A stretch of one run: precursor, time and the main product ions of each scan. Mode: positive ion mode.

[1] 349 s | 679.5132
679.520/999 261.244/324 135.065/240 388.024/227 156.117/222 353.310/222 164.940/208 262.264/208 308.875/208 414.308/204 177.128/199 458.161/194 263.251/190 536.827/190 135.130/180 338.277/180 149.146/176 356.175/176 437.228/176 651.342/176 163.074/171 163.168/166 219.228/162 416.300/162 538.636/162 442.073/157 516.962/153 541.416/153

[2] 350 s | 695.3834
695.385/999 437.226/126 563.393/98 293.207/96 693.471/91 356.671/82 418.227/80 600.261/80 261.247/79 339.163/79 454.857/79 196.132/75 330.973/75 602.731/72 185.151/70 312.238/70 460.153/70 438.223/68 693.291/68 289.206/66 145.061/63 354.303/63 627.322/63 693.502/63 541.990/61 277.159/58 542.806/58 498.258/56

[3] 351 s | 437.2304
437.230/999 239.203/176 343.388/176 283.005/173 237.126/154 286.889/151 164.935/142 250.886/142 339.904/139 344.422/133 133.093/130 135.079/130 159.140/130 367.224/130 379.236/130 323.183/123 323.061/120 284.326/114 277.136/108 359.254/108 399.811/108 322.021/105 151.124/102 383.204/102 321.165/99 378.900/99 417.234/96 298.297/89

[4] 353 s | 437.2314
437.231/999 280.172/292 363.253/292 184.031/275 301.168/275 299.226/270 206.907/265 303.185/254 169.042/243 214.142/238 202.131/232 279.789/232 266.299/227 209.095/216 136.134/211 331.100/211 375.294/211 364.928/205 374.881/205 228.962/200 211.158/194 237.129/194 237.203/194 156.901/189 252.149/184 349.263/178 149.109/173 291.193/167

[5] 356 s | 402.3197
286.225/999 129.111/585 175.161/487 254.204/430 331.241/430 173.145/422 349.404/390 286.043/366 341.267/366 359.813/366 402.325/366 172.149/357 279.953/357 400.166/357 333.211/349 149.153/341 231.156/341 387.283/341 287.230/333 233.113/325 240.896/325 319.174/325 221.986/317 347.190/317 353.232/317 235.196/300 281.160/300 385.267/300

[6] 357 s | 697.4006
697.406/999 357.178/456 175.105/430 453.237/403 521.189/403 394.840/386 438.227/377 632.828/377 693.494/377 293.190/359 437.215/359 109.111/342 473.736/342 154.960/333 488.866/333 634.867/333 524.775/315 288.950/307 543.957/307 551.083/298 431.371/289 489.341/289 546.215/289 602.066/289 586.183/280 405.307/272 413.231/272 528.865/272

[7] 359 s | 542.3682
184.091/999 104.118/363 135.142/288 247.067/283 311.968/249 262.026/244 294.248/244 340.010/229 399.084/224 176.020/219 397.907/214 322.325/204 347.205/204 129.064/199 191.124/194 451.535/194 73.895/189 172.073/189 185.097/189 223.118/189 417.328/184 104.044/179 379.205/179 395.315/179 525.190/179 125.012/169 287.256/169 159.128/164

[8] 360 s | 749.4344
749.442/999 437.229/371 484.142/288 301.123/273 568.882/273 183.117/263 584.858/263 689.151/232 255.109/227 289.172/227 648.830/227 746.935/227 731.210/216 373.087/211 311.086/206 602.765/201 267.141/196 337.262/196 438.220/196 244.153/190 408.338/190 434.908/190 587.367/185 338.255/180 437.267/180 321.079/175 747.522/175 577.206/170

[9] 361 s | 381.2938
381.292/999 171.078/972 173.090/364 172.079/314 367.251/271 193.914/213 281.013/205 120.968/197 191.039/197 237.080/194 109.113/186 125.026/178 295.978/178 289.230/174 319.248/174 321.186/174 205.096/163 266.172/163 293.082/163 339.251/163 322.218/159 131.096/147 219.069/147 142.002/143 265.086/143 293.259/143 290.993/139 135.128/135

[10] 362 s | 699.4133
437.229/999 324.150/865 149.981/731 438.241/731 161.148/686 265.063/671 296.163/671 117.077/656 226.969/656 438.852/656 557.836/656 517.302/611 538.142/611 697.483/597 158.028/567 354.295/567 185.148/552 620.833/552 654.791/552 556.479/537 377.251/522 459.739/522 458.988/507 590.818/507 618.781/507 263.248/477 306.156/477 368.243/477

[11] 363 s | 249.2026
105.078/999 96.029/614 119.095/583 152.974/552 156.991/510 236.103/500 135.063/479 133.074/468 173.945/468 169.055/458 188.090/458 165.081/448 194.924/437 161.105/416 185.940/416 212.943/416 237.114/406 131.100/385 143.014/375 193.077/364 110.982/354 146.966/354 163.021/354 185.056/354 98.985/343 124.999/343 148.049/323 181.111/323

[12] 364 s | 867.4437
453.206/999 454.211/327 455.206/161 437.227/60 453.031/53 453.261/51 406.333/46 137.081/44 716.106/42 196.118/41 454.315/39 398.273/37 750.409/37 806.179/36 449.322/35 245.117/34 663.991/34 765.165/34 746.543/33 738.099/32 307.100/31 438.223/31 453.295/31 492.269/31 640.083/30 666.172/30 679.706/30 362.699/29

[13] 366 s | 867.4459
453.207/999 454.213/493 455.194/475 437.236/366 426.708/335 124.943/280 237.089/274 496.318/274 392.352/244 453.167/244 643.901/244 693.306/238 834.598/238 582.665/231 706.820/231 107.977/219 456.211/219 696.969/219 627.272/213 305.240/207 452.940/207 502.131/207 842.847/207 669.753/201 720.688/195 289.183/189 457.910/189 533.307/189

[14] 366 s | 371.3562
268.285/999 211.013/194 314.225/187 261.890/173 95.095/170 257.027/163 269.959/163 269.927/160 205.969/153 144.116/150 253.218/150 129.959/146 130.900/143 141.175/139 123.128/136 185.124/133 267.151/129 161.113/126 195.923/126 228.865/122 125.010/119 127.093/119 272.736/119 291.859/119 221.130/116 258.301/116 268.323/116 356.911/112

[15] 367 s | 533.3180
533.318/999 162.914/188 370.949/182 447.017/176 268.160/161 235.118/153 245.081/144 277.209/144 176.131/138 495.064/138 524.753/138 235.150/135 265.199/135 294.832/135 308.217/126 475.305/126 105.115/123 280.139/123 473.285/123 195.021/120 263.145/120 262.990/117 291.207/117 425.089/117 491.334/117 104.115/114 454.857/114 219.113/108

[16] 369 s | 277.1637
131.013/999 198.948/579 195.931/456 156.049/442 132.018/384 120.099/369 210.979/369 225.093/362 155.014/340 191.040/340 201.021/333 275.310/333 133.113/326 147.038/326 234.970/326 149.031/319 227.048/319 259.195/319 114.980/311 146.113/311 159.935/311 169.110/311 181.137/311 111.091/304 143.014/304 167.120/297 245.100/297 241.084/290

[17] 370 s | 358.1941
293.076/999 358.199/941 277.159/912 133.074/507 317.208/500 156.047/463 263.251/449 333.265/427 147.043/413 205.145/405 289.176/376 298.126/376 228.128/362 235.184/348 263.083/348 152.035/340 187.122/340 293.206/340 93.075/333 268.159/333 279.004/333 298.948/333 149.146/326 151.085/326 165.104/319 311.089/311 121.109/304 171.010/304

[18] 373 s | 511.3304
511.330/999 428.972/263 228.291/234 482.357/226 394.382/222 442.404/210 509.365/206 508.350/201 283.186/197 277.212/189 161.144/185 327.736/185 265.147/181 364.434/181 98.995/177 357.302/177 104.113/173 322.211/173 406.345/173 404.261/169 111.020/164 293.163/164 509.297/164 217.167/160 242.303/160 492.596/160 225.087/156 452.208/156

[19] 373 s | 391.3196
389.289/999 323.949/482 149.047/433 97.087/370 336.931/342 339.908/342 123.092/335 289.172/321 192.895/307 331.074/307 341.877/293 164.940/286 281.113/286 357.893/280 373.271/280 337.154/272 342.212/272 168.055/265 305.122/259 303.258/251 347.194/251 375.277/251 263.209/245 253.069/238 298.899/230 334.193/230 341.046/230 145.109/224

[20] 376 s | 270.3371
158.202/999 270.337/599 131.018/373 156.185/263 239.951/195 136.941/188 183.088/188 177.929/185 191.915/181 93.074/168 171.116/168 159.203/157 198.946/157 134.080/150 190.954/150 115.040/147 169.048/147 116.978/144 199.056/144 159.083/137 219.104/133 200.068/127 97.018/123 98.991/123 112.938/123 230.262/123 174.116/116 183.001/116

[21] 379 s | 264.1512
98.991/999 154.069/402 219.880/396 48.947/370 156.049/370 147.019/350 167.050/350 189.036/331 138.038/324 203.086/324 233.061/318 191.039/298 140.991/292 176.961/292 131.011/285 132.038/285 216.956/272 66.914/260 157.126/260 170.955/260 167.988/246 143.012/240 163.138/240 219.075/240 163.988/234 182.915/234 133.074/227 201.029/227

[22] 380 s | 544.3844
184.088/999 387.017/181 485.303/169 453.538/148 116.046/145 181.038/145 205.205/145 185.092/135 426.868/135 344.200/132 104.113/129 258.298/129 544.380/129 185.121/126 488.254/126 149.112/123 233.110/123 241.084/123 271.154/123 459.351/123 143.009/120 144.111/120 199.151/120 277.169/120 315.210/117 379.174/117 156.986/114 234.958/114

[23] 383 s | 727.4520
223.171/999 521.139/799 394.706/777 175.160/621 403.308/611 191.163/599 231.160/588 148.093/566 228.197/566 330.274/566 457.161/555 173.144/544 227.164/544 145.117/533 149.107/533 187.125/533 177.144/511 163.074/500 163.181/500 181.118/500 211.161/500 664.889/500 228.171/488 293.252/488 127.048/477 215.197/477 413.296/477 147.128/466

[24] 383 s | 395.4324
140.154/999 188.052/375 313.178/325 365.152/306 280.136/293 331.223/293 133.077/287 286.340/275 294.118/275 157.031/269 181.137/269 311.873/269 194.135/250 238.929/244 296.132/244 354.921/237 112.096/231 301.089/231 329.194/231 335.179/231 149.070/219 294.884/212 302.184/212 305.244/212 101.005/206 297.284/206 317.160/206 112.983/200

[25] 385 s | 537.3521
537.351/999 368.908/381 371.033/375 471.836/327 123.046/315 264.988/315 298.287/303 319.213/303 359.254/303 135.010/285 219.151/285 183.131/279 475.084/272 156.949/266 351.155/266 367.861/266 267.229/260 337.055/260 438.094/260 446.520/260 159.090/254 230.963/254 275.184/254 289.159/254 481.221/254 104.113/248 201.142/248 171.184/242

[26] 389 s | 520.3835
184.088/999 104.115/331 459.283/244 463.391/237 146.995/216 236.168/212 154.143/208 123.143/201 367.106/194 253.167/183 105.121/172 263.255/172 221.207/169 443.300/165 157.185/158 181.100/158 219.087/158 296.077/158 304.094/158 331.223/158 408.897/158 442.190/158 451.518/158 125.008/155 198.110/151 220.057/151 387.828/151 420.073/147

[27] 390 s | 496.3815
184.089/999 237.172/211 236.168/202 349.185/142 125.009/135 251.195/122 298.122/122 305.181/122 331.212/119 337.307/119 258.129/117 301.237/117 103.021/110 186.141/110 98.991/106 117.008/106 118.057/103 152.161/103 227.981/99 251.044/99 343.189/96 165.068/94 186.088/94 105.113/92 423.363/92 237.132/90 307.111/90 313.302/90

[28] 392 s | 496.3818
184.087/999 236.168/391 104.114/291 195.110/279 493.346/189 230.135/176 481.033/176 220.952/163 263.106/160 127.048/157 279.187/157 127.153/154 179.155/154 250.240/154 370.899/154 125.012/150 237.172/150 312.928/150 360.712/150 418.907/147 337.322/144 233.113/141 494.328/135 93.079/131 276.182/131 368.247/131 476.356/131 350.190/128

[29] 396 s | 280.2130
224.146/999 195.103/313 164.119/255 172.967/221 106.080/210 133.042/210 201.108/191 140.007/183 113.977/175 152.120/175 133.071/172 148.110/168 121.021/164 143.095/160 217.930/160 225.152/160 109.111/156 119.093/156 138.113/156 136.948/153 212.113/153 134.954/149 192.892/149 197.111/149 234.159/149 154.958/145 181.087/145 190.962/145

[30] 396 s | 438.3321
421.331/999 169.039/846 419.327/794 324.236/705 217.026/692 436.248/666 271.180/640 435.780/640 249.186/627 318.207/627 287.142/615 406.426/615 117.099/589 280.986/589 388.879/589 123.088/576 372.906/576 397.304/576 406.887/576 175.144/564 256.293/564 404.910/564 435.199/564 364.290/551 435.239/551 183.201/538 242.301/538 248.179/538

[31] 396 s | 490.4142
104.115/999 490.415/990 232.156/530 369.428/495 429.187/460 125.104/452 134.994/434 219.048/400 368.916/400 446.916/400 241.069/391 247.145/382 359.284/382 488.461/382 313.295/374 403.314/374 153.107/365 158.972/365 240.118/356 220.234/348 225.117/348 405.335/348 217.082/339 238.237/339 241.174/339 242.297/339 329.291/339 474.281/339

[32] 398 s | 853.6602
233.192/999 768.952/909 174.150/686 419.217/656 580.769/626 789.375/582 722.817/551 398.261/537 597.947/537 207.194/522 699.078/522 814.434/522 851.641/522 556.850/507 729.134/477 691.835/462 783.208/462 467.363/447 690.809/447 581.316/432 615.459/417 577.148/402 501.364/373 527.337/373 733.731/358 838.634/358 572.872/343 718.611/328

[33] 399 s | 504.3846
445.305/999 104.114/704 446.307/395 146.991/149 401.280/138 504.390/125 447.305/102 392.242/99 420.661/99 105.123/91 409.964/88 293.192/86 439.495/86 444.747/86 354.902/84 340.323/82 443.895/80 140.967/76 153.078/76 209.101/76 320.127/76 371.190/76 447.345/76 184.085/75 333.236/75 393.248/75 461.290/75 277.975/73

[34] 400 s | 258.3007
162.960/999 104.116/923 256.226/881 118.932/730 171.116/630 121.032/479 98.989/445 158.110/445 195.049/445 154.950/437 166.072/428 137.106/420 194.927/420 112.998/411 126.922/403 128.055/403 156.094/403 99.048/395 136.940/386 236.948/386 168.975/378 125.015/369 186.138/369 213.949/369 216.159/369 235.954/369 175.914/361 192.920/361

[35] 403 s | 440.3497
266.307/999 267.311/561 258.296/522 112.126/407 221.127/400 438.312/400 262.184/384 155.190/369 420.338/369 416.202/361 169.037/353 321.207/346 226.987/338 183.182/330 296.903/330 176.983/323 222.132/323 116.080/315 284.325/307 331.147/307 377.189/307 125.108/300 268.307/300 253.136/292 277.169/292 137.144/284 275.121/284 388.252/284

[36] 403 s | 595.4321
595.429/999 293.201/114 512.338/108 287.334/106 299.674/104 354.033/100 197.142/98 487.415/98 536.356/96 501.886/95 498.228/93 254.122/89 483.319/89 287.219/87 293.160/87 368.858/87 208.020/85 509.351/85 155.022/83 591.883/83 184.096/81 239.144/81 457.046/81 509.028/81 162.143/79 331.998/79 398.281/79 579.302/79

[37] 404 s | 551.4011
551.402/999 218.086/159 105.115/117 307.173/111 493.396/109 282.095/105 223.011/103 267.157/103 403.258/103 480.518/103 337.106/98 393.315/96 323.169/92 543.149/92 104.117/90 181.100/90 435.473/90 549.346/88 97.038/86 216.888/86 412.794/84 140.153/82 145.109/82 189.072/82 295.253/82 338.203/82 395.204/82 307.222/80

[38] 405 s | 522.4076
184.086/999 236.169/742 237.172/373 504.411/315 520.405/245 505.425/225 140.087/218 144.099/218 207.117/214 258.292/214 483.411/214 450.107/202 240.127/198 104.119/194 161.148/194 189.036/194 221.094/190 419.221/190 519.413/190 211.065/187 119.054/183 153.142/179 111.104/175 185.098/175 193.138/175 208.155/175 351.323/175 460.439/175

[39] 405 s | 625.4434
625.443/999 623.464/168 334.069/154 440.839/154 321.229/146 361.302/143 316.243/134 123.053/131 371.370/131 477.395/131 512.757/131 267.919/128 489.328/128 107.973/120 581.316/117 301.247/114 464.785/114 105.119/111 566.359/111 97.071/108 123.088/108 124.128/108 182.111/108 183.133/108 227.110/108 347.283/108 365.202/108 443.279/108

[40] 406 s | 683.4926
683.499/999 104.123/232 383.228/212 441.104/197 539.112/193 622.193/193 123.048/189 358.183/177 386.723/177 341.223/173 514.503/173 538.802/173 308.193/169 551.821/169 142.026/165 289.213/165 394.243/165 497.836/165 516.261/165 341.182/161 418.907/161 525.278/161 315.055/157 582.329/157 407.353/153 547.360/153 568.810/153 464.377/150

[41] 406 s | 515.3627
515.362/999 61.068/331 457.736/268 104.117/253 396.254/253 219.095/249 135.086/244 161.145/244 389.325/244 454.301/244 207.162/239 116.112/234 263.258/234 131.093/224 149.109/224 457.307/224 107.098/219 105.115/214 163.163/210 97.111/205 140.158/205 304.191/205 462.659/205 294.197/200 447.294/195 180.955/185 217.138/185 233.213/185

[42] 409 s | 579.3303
353.295/999 354.292/526 249.026/420 519.336/323 537.574/294 139.125/270 468.840/265 288.030/251 299.116/246 463.267/246 378.671/241 460.123/241 429.059/236 145.114/227 232.020/227 198.037/222 311.093/217 439.257/217 197.145/208 210.153/208 269.165/208 269.247/208 311.263/208 579.322/208 115.047/203 469.306/203 123.123/198 294.204/198

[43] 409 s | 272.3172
104.115/999 166.023/516 159.065/468 136.949/452 270.244/452 184.085/420 265.086/412 170.105/404 171.117/380 203.086/380 204.968/380 138.975/365 230.177/349 244.085/349 124.123/341 213.132/341 135.130/333 211.120/333 218.021/333 224.076/333 235.196/325 195.143/317 243.075/317 99.050/309 158.937/301 180.969/301 165.012/293 101.013/285

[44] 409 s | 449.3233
449.324/999 447.334/526 437.232/369 359.286/330 263.155/300 273.802/290 340.143/290 403.248/271 364.380/251 412.228/251 183.114/246 290.925/236 137.102/231 217.120/226 280.321/226 410.706/226 109.113/221 186.108/221 362.286/221 199.115/217 286.933/217 317.228/217 387.307/217 404.213/217 419.225/217 293.167/212 361.287/212 70.946/207

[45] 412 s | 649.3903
389.337/999 149.148/747 256.321/708 315.305/601 377.302/553 553.300/534 605.231/504 267.089/495 288.310/495 287.288/475 390.346/475 149.107/466 202.182/466 230.210/456 308.756/446 397.265/437 470.522/427 109.034/417 283.256/417 317.081/417 406.328/417 270.329/407 433.303/407 647.356/407 155.030/398 176.162/398 219.116/398 276.791/398

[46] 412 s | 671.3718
671.380/999 283.043/824 265.028/771 375.264/666 491.299/631 641.319/596 669.464/543 521.380/526 359.292/500 266.926/473 509.305/456 284.064/447 301.171/447 187.030/421 429.426/394 353.221/386 330.202/377 137.065/368 197.123/368 172.941/359 197.002/359 429.339/359 564.111/359 566.226/359 288.117/342 408.169/342 189.176/333 323.255/333

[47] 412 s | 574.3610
184.088/999 105.121/400 155.022/361 242.059/333 104.115/305 572.417/262 133.097/250 389.335/250 307.142/246 173.036/230 554.398/230 206.993/218 185.092/214 248.229/210 203.198/206 100.997/202 106.058/202 134.098/194 293.198/194 305.157/194 321.215/194 164.136/190 245.203/190 286.341/190 306.194/190 111.089/186 163.160/182 275.069/182

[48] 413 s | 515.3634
515.360/999 265.274/435 352.993/394 132.111/387 261.176/380 460.341/367 341.333/360 475.253/353 499.218/347 445.213/340 302.160/333 469.776/326 386.919/320 395.881/320 431.348/313 430.858/306 195.057/292 258.148/292 483.249/292 164.935/285 449.334/285 104.115/279 241.907/279 357.171/272 155.019/265 195.012/265 288.158/265 252.161/258

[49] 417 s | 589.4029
167.116/999 315.216/870 376.285/799 323.223/740 580.371/717 187.131/681 116.868/670 189.104/658 191.133/658 247.198/658 365.166/658 180.105/623 354.194/623 137.069/588 107.975/576 263.128/564 159.135/552 197.153/552 270.337/552 199.165/540 221.171/540 332.118/540 587.340/540 180.188/517 199.129/517 209.133/517 308.194/517 370.964/517

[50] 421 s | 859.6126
195.131/999 494.260/999 157.116/925 720.842/925 757.087/870 573.394/833 460.312/777 387.056/740 652.555/740 785.292/703 601.327/685 798.208/685 337.157/666 337.186/666 646.822/666 133.004/648 475.272/648 322.207/629 535.372/629 548.345/574 532.282/537 295.279/518 548.723/518 253.160/500 693.263/500 856.819/500 751.374/462 765.027/462

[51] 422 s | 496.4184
104.115/999 125.008/448 181.044/443 493.355/438 185.096/413 258.167/389 184.087/340 496.424/340 97.111/251 230.168/251 439.315/251 98.989/231 219.151/226 160.091/221 171.129/221 151.121/217 240.117/217 479.380/212 493.838/207 113.068/202 151.082/202 215.148/202 493.312/202 132.132/197 105.115/192 236.173/192 388.859/192 156.040/187

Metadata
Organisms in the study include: Acropora, Porites
Mass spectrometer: maXis
Extract: 70% methanol
Transect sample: C
Material: coral or algae tissue disc
Method: maXis qTOF positive mode
Setting: Starbuck island
Data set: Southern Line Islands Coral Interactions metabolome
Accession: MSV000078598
